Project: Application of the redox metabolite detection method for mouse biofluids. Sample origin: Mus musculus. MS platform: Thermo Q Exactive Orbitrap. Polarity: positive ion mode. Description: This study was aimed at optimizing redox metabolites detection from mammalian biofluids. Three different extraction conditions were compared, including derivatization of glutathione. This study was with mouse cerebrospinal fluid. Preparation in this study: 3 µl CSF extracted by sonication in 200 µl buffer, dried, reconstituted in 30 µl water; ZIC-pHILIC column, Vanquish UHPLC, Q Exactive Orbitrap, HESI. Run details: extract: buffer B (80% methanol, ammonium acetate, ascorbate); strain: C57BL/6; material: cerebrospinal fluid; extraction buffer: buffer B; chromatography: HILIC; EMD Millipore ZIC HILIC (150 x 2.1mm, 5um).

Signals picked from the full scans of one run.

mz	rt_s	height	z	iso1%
285.071	192	3.1e4	-	-
128.071	192	2.8e4	-	-
172.097	192	2.7e4	-	-
138.055	192	2.3e4	-	-
245.113	194	7.5e4	-	-
279.206	194	6.3e4	-	-
169.122	194	3.7e4	-	-
341.126	194	3.7e4	-	-
198.076	194	3.5e4	-	-
287.221	194	3.2e4	-	-
188.129	194	2.9e4	-	-
233.174	194	2.8e4	-	-
448.350	194	2.8e4	-	-
264.107	195	7.9e4	-	-
454.155	195	7.5e4	-	-
136.039	195	7.3e4	-	-
188.092	195	5.9e4	-	-
251.175	195	5.3e4	-	-
233.003	195	4.4e4	-	-
601.101	195	4.3e4	-	-
322.258	195	4.3e4	-	-
134.045	195	4.2e4	-	-
929.833	195	3.7e4	-	-
795.724	195	3.0e4	-	-
103.047	197	4.9e4	-	-
72.081	197	3.2e4	-	-
752.513	197	2.9e4	-	-
115.075	197	2.7e4	-	-
612.181	197	2.6e4	-	-
102.055	198	7.8e4	-	-
188.019	198	4.9e4	-	-
220.045	198	3.9e4	-	-
199.108	198	3.5e4	-	-
251.046	198	3.1e4	-	-
186.149	198	3.0e4	-	-
216.086	200	6.2e4	-	-
268.175	200	4.7e4	-	-
289.102	200	4.4e4	-	-
281.134	200	3.3e4	-	-
150.058	200	3.1e4	-	-
250.050	200	2.4e4	-	-
258.980	201	4.9e4	-	-
189.087	201	4.1e4	-	-
248.113	201	3.7e4	-	-
167.154	201	3.6e4	-	-
253.180	201	3.4e4	-	-
229.199	201	2.5e4	-	-
132.065	201	2.4e4	-	-
143.081	203	9.6e4	-	-
825.771	203	3.5e4	-	-
252.972	203	3.4e4	-	-
388.160	203	2.7e4	-	-
865.801	203	2.6e4	-	-
185.056	204	9.3e4	-	-
206.102	204	3.6e4	-	-
173.154	204	3.5e4	-	-
142.086	204	2.9e4	-	-
821.740	204	2.4e4	-	-
267.050	206	5.3e4	-	-
97.076	206	4.7e4	-	-
290.086	206	4.1e4	-	-
396.130	206	4.1e4	-	-
173.056	206	2.9e4	-	-
211.169	206	2.9e4	-	-
126.066	207	2.8e4	-	-
116.070	209	5.5e4	-	-
155.045	209	4.6e4	-	-
410.146	209	3.1e4	-	-
257.998	209	2.5e4	-	-
364.087	210	3.3e4	-	-
242.222	210	3.2e4	-	-
347.060	210	3.0e4	-	-
253.154	210	2.8e4	-	-
74.113	210	2.4e4	-	-
392.118	212	7.1e4	-	-
133.049	212	6.1e4	-	-
185.082	212	5.1e4	-	-
174.992	212	3.5e4	-	-
422.383	212	3.3e4	-	-
416.110	212	2.6e4	-	-
271.064	213	8.1e4	-	-
291.088	213	7.1e4	-	-
426.141	213	3.8e4	-	-
236.059	213	3.6e4	-	-
178.035	213	3.5e4	-	-
230.033	213	3.1e4	-	-
362.210	213	2.4e4	-	-
934.874	213	2.3e4	-	-
255.033	215	7.2e4	-	-
429.102	215	6.7e4	-	-
381.191	215	6.7e4	-	-
214.071	215	6.6e4	-	-
139.087	215	6.0e4	-	-
276.019	215	4.7e4	-	-
712.643	215	4.6e4	-	-
187.108	215	4.5e4	-	-
308.102	215	4.5e4	-	-
124.039	215	3.9e4	-	-
276.155	215	3.7e4	-	-
292.102	215	3.6e4	-	-
189.059	215	3.5e4	-	-
665.465	215	3.3e4	-	-
376.975	215	3.1e4	-	-
253.179	215	3.0e4	-	-
151.060	216	7.0e4	-	-
185.099	216	5.2e4	-	-
512.195	216	5.0e4	-	-
253.139	216	2.8e4	-	-
283.092	218	3.6e4	-	-
172.141	218	2.6e4	-	-
120.068	219	4.2e4	-	-
179.064	219	3.5e4	-	-
306.300	219	3.0e4	-	-
219.097	221	6.8e4	-	-
231.097	221	6.4e4	-	-
121.076	221	5.5e4	-	-
271.109	221	4.5e4	-	-
244.079	221	4.4e4	-	-
274.092	221	3.8e4	-	-
270.315	221	3.7e4	-	-
333.299	221	3.5e4	-	-
252.123	221	3.1e4	-	-
186.185	221	3.0e4	-	-
143.107	221	2.6e4	-	-
171.185	223	4.9e4	-	-
355.116	223	4.5e4	-	-
246.961	223	4.5e4	-	-
305.303	223	3.7e4	-	-
752.512	223	3.4e4	-	-
212.212	223	3.1e4	-	-
245.076	223	3.1e4	-	-
926.813	223	2.8e4	-	-
143.039	223	2.6e4	-	-
252.969	224	4.8e4	-	-
126.055	224	4.2e4	-	-
335.108	224	4.0e4	-	-
211.088	224	3.8e4	-	-
768.704	224	3.8e4	-	-
444.308	224	3.6e4	-	-
193.122	224	3.5e4	-	-
118.086	224	3.0e4	-	-
281.185	226	8.7e4	-	-
185.101	226	7.4e4	-	-
226.071	226	4.9e4	-	-
837.770	226	4.4e4	-	-
113.076	226	4.1e4	-	-
101.060	226	3.5e4	-	-
290.050	226	3.4e4	-	-
821.739	226	3.3e4	-	-
138.091	226	3.2e4	-	-
289.065	226	3.1e4	-	-
138.055	226	3.0e4	-	-
226.097	226	2.7e4	-	-
600.467	226	2.4e4	-	-
113.068	227	8.9e4	-	-
113.039	227	4.1e4	-	-
370.431	227	3.5e4	-	-
360.977	227	3.0e4	-	-
337.143	227	2.9e4	-	-
168.065	229	8.0e4	-	-
422.337	229	4.5e4	-	-
782.719	229	3.5e4	-	-
439.381	229	2.8e4	-	-
277.237	229	2.8e4	-	-
521.380	229	2.7e4	-	-
247.226	229	2.5e4	-	-
303.082	230	7.8e4	-	-
849.771	230	5.4e4	-	-
262.092	230	4.9e4	-	-
150.055	230	4.5e4	-	-
113.103	230	4.2e4	-	-
322.258	230	3.9e4	-	-
156.077	230	3.9e4	-	-
834.752	230	3.8e4	-	-
90.091	230	3.7e4	-	-
172.141	230	3.2e4	-	-
685.201	230	3.1e4	-	-
173.154	230	3.1e4	-	-
346.310	230	3.0e4	-	-
657.584	230	3.0e4	-	-
118.050	230	2.9e4	-	-
616.477	230	2.8e4	-	-
183.102	230	2.7e4	-	-
236.113	230	2.7e4	-	-
261.121	230	2.6e4	-	-
266.024	232	8.7e4	-	-
440.139	232	8.3e4	-	-
864.798	232	5.5e4	-	-
333.045	232	4.9e4	-	-
862.783	232	4.8e4	-	-
426.209	232	3.9e4	-	-
440.943	232	3.8e4	-	-
197.128	232	3.7e4	-	-
232.081	232	3.3e4	-	-
229.235	232	3.3e4	-	-
425.364	232	3.1e4	-	-
317.149	232	2.6e4	-	-
665.465	233	3.6e4	-	-
164.956	233	3.6e4	-	-
156.948	233	3.4e4	-	-
535.264	233	3.1e4	-	-
809.739	233	3.0e4	-	-
193.159	233	2.7e4	-	-
221.003	233	2.6e4	-	-
168.138	233	2.5e4	-	-
444.404	233	2.4e4	-	-
186.076	235	5.3e4	-	-
278.024	235	3.4e4	-	-
229.081	235	3.0e4	-	-
405.299	235	2.6e4	-	-
875.787	236	4.5e4	-	-
907.847	236	3.9e4	-	-
158.190	236	2.8e4	-	-
350.071	238	5.9e4	-	-
290.948	238	3.5e4	-	-
526.960	238	2.3e4	-	-
174.076	239	4.8e4	-	-
510.311	239	3.8e4	-	-
296.035	239	3.6e4	-	-
378.102	239	3.0e4	-	-
309.984	239	2.8e4	-	-
400.967	241	9.0e4	-	-
343.063	241	4.6e4	-	-
190.050	241	3.6e4	-	-
220.177	241	3.2e4	-	-
483.408	241	3.1e4	-	-
388.341	241	2.8e4	-	-
215.066	241	2.7e4	-	-
293.195	241	2.5e4	-	-
248.076	242	5.3e4	-	-
865.801	242	3.3e4	-	-
393.288	242	2.4e4	-	-
213.087	244	4.0e4	-	-
601.522	245	4.2e4	-	-
795.724	245	3.6e4	-	-
835.755	245	2.5e4	-	-
780.705	247	2.6e4	-	-
488.300	248	6.9e4	-	-
136.062	248	5.9e4	-	-
810.751	248	5.1e4	-	-
289.066	248	2.8e4	-	-
288.253	248	2.7e4	-	-
190.071	250	4.5e4	-	-
792.705	250	3.8e4	-	-
275.258	250	3.6e4	-	-
797.739	250	3.3e4	-	-
308.097	250	2.7e4	-	-
852.797	251	5.5e4	-	-
240.142	251	4.5e4	-	-
880.825	251	3.5e4	-	-
183.102	251	2.3e4	-	-
184.097	253	2.4e4	-	-
393.001	254	5.1e4	-	-
227.102	254	4.8e4	-	-
160.133	254	4.7e4	-	-
202.107	254	4.7e4	-	-
202.068	254	3.6e4	-	-
304.985	254	3.6e4	-	-
216.106	254	3.4e4	-	-
274.089	254	3.2e4	-	-
177.055	254	2.8e4	-	-
250.051	254	2.7e4	-	-
293.134	254	2.7e4	-	-
200.055	254	2.6e4	-	-
574.494	254	2.5e4	-	-
225.196	254	2.1e4	-	-
208.081	256	8.7e4	-	-
99.055	256	6.2e4	-	-
301.102	256	5.9e4	-	-
112.050	256	4.8e4	-	-
257.113	256	3.4e4	-	-
890.813	256	3.2e4	-	-
172.097	256	3.0e4	-	-
821.740	256	2.9e4	-	-
448.350	256	2.1e4	-	-
242.099	257	9.6e4	-	-
81.045	257	4.7e4	-	-
901.802	257	4.4e4	-	-
933.863	257	3.9e4	-	-
178.993	257	3.9e4	-	-
105.063	257	3.5e4	-	-
226.159	257	3.2e4	-	-
198.112	257	2.8e4	-	-
752.513	257	2.7e4	-	-
203.052	259	6.2e4	-	-
253.111	259	3.5e4	-	-
253.081	259	3.5e4	-	-
203.102	259	2.9e4	-	-
445.119	259	2.6e4	-	-
141.051	259	2.5e4	-	-
511.028	260	9.3e4	-	-
245.026	260	7.8e4	-	-
240.071	260	5.4e4	-	-
195.024	260	4.7e4	-	-
330.102	260	3.0e4	-	-
663.452	260	2.2e4	-	-
120.065	262	8.2e4	-	-
140.118	262	4.6e4	-	-
685.615	262	3.5e4	-	-
220.081	262	3.4e4	-	-
421.321	262	3.1e4	-	-
278.268	262	3.1e4	-	-
370.982	262	2.5e4	-	-
408.272	263	8.4e4	-	-
173.165	263	7.0e4	-	-
271.092	263	3.8e4	-	-
138.055	263	3.3e4	-	-
285.200	263	2.9e4	-	-
126.066	263	2.9e4	-	-
155.118	263	2.7e4	-	-
180.102	263	2.7e4	-	-
170.117	263	2.6e4	-	-
332.999	263	2.6e4	-	-
738.659	263	2.6e4	-	-
122.060	263	2.6e4	-	-
759.220	263	2.5e4	-	-
197.153	263	2.4e4	-	-
425.364	263	2.3e4	-	-
400.305	265	5.3e4	-	-
282.982	265	3.8e4	-	-
290.086	265	3.4e4	-	-
496.420	265	3.3e4	-	-
410.186	265	3.1e4	-	-
241.082	265	3.0e4	-	-
278.247	265	2.4e4	-	-
171.040	266	5.3e4	-	-
437.345	268	9.3e4	-	-
144.079	268	5.6e4	-	-
306.300	268	4.4e4	-	-
201.039	268	4.3e4	-	-
308.279	268	4.3e4	-	-
173.119	268	4.0e4	-	-
107.060	268	3.5e4	-	-
317.149	268	3.0e4	-	-
280.104	268	2.8e4	-	-
329.159	268	2.8e4	-	-
187.071	268	2.5e4	-	-
127.112	268	2.2e4	-	-
682.595	269	3.5e4	-	-
143.076	269	3.3e4	-	-
126.018	269	2.9e4	-	-
600.467	269	2.8e4	-	-
190.071	269	2.4e4	-	-
838.781	271	4.2e4	-	-
334.338	271	3.6e4	-	-
158.045	271	3.2e4	-	-
275.087	271	2.8e4	-	-
336.105	271	2.3e4	-	-
285.200	272	3.6e4	-	-
143.040	272	3.2e4	-	-
360.977	272	3.2e4	-	-
125.107	272	2.7e4	-	-
122.096	272	2.6e4	-	-
212.164	272	2.2e4	-	-
319.284	274	3.2e4	-	-
685.202	274	2.7e4	-	-
432.387	274	2.4e4	-	-
174.112	274	2.3e4	-	-
193.122	274	2.2e4	-	-
298.184	275	6.6e4	-	-
169.061	275	5.3e4	-	-
284.331	275	4.2e4	-	-
167.045	277	8.7e4	-	-
137.034	277	6.3e4	-	-
169.170	277	4.9e4	-	-
535.264	277	3.2e4	-	-
226.097	277	2.4e4	-	-
233.174	278	3.7e4	-	-
236.059	278	3.6e4	-	-
185.103	280	7.6e4	-	-
612.181	280	3.7e4	-	-
337.143	280	3.4e4	-	-
220.177	280	3.4e4	-	-
212.055	280	2.8e4	-	-
197.154	280	2.6e4	-	-
156.065	280	2.5e4	-	-
186.076	281	6.8e4	-	-
200.075	281	4.0e4	-	-
211.169	281	3.2e4	-	-
417.376	281	2.2e4	-	-
166.072	283	8.8e4	-	-
232.019	283	8.6e4	-	-
289.273	283	4.2e4	-	-
616.477	283	4.1e4	-	-
117.139	283	3.7e4	-	-
354.123	283	3.6e4	-	-
654.565	283	3.2e4	-	-
242.284	283	3.2e4	-	-
439.382	283	2.6e4	-	-
218.139	283	2.6e4	-	-
244.932	283	2.5e4	-	-
227.125	284	9.1e4	-	-
171.029	284	6.0e4	-	-
136.048	284	5.7e4	-	-
248.014	284	5.4e4	-	-
277.237	284	3.3e4	-	-
74.060	284	3.0e4	-	-
115.063	284	3.0e4	-	-
74.099	284	2.9e4	-	-
304.205	284	2.5e4	-	-
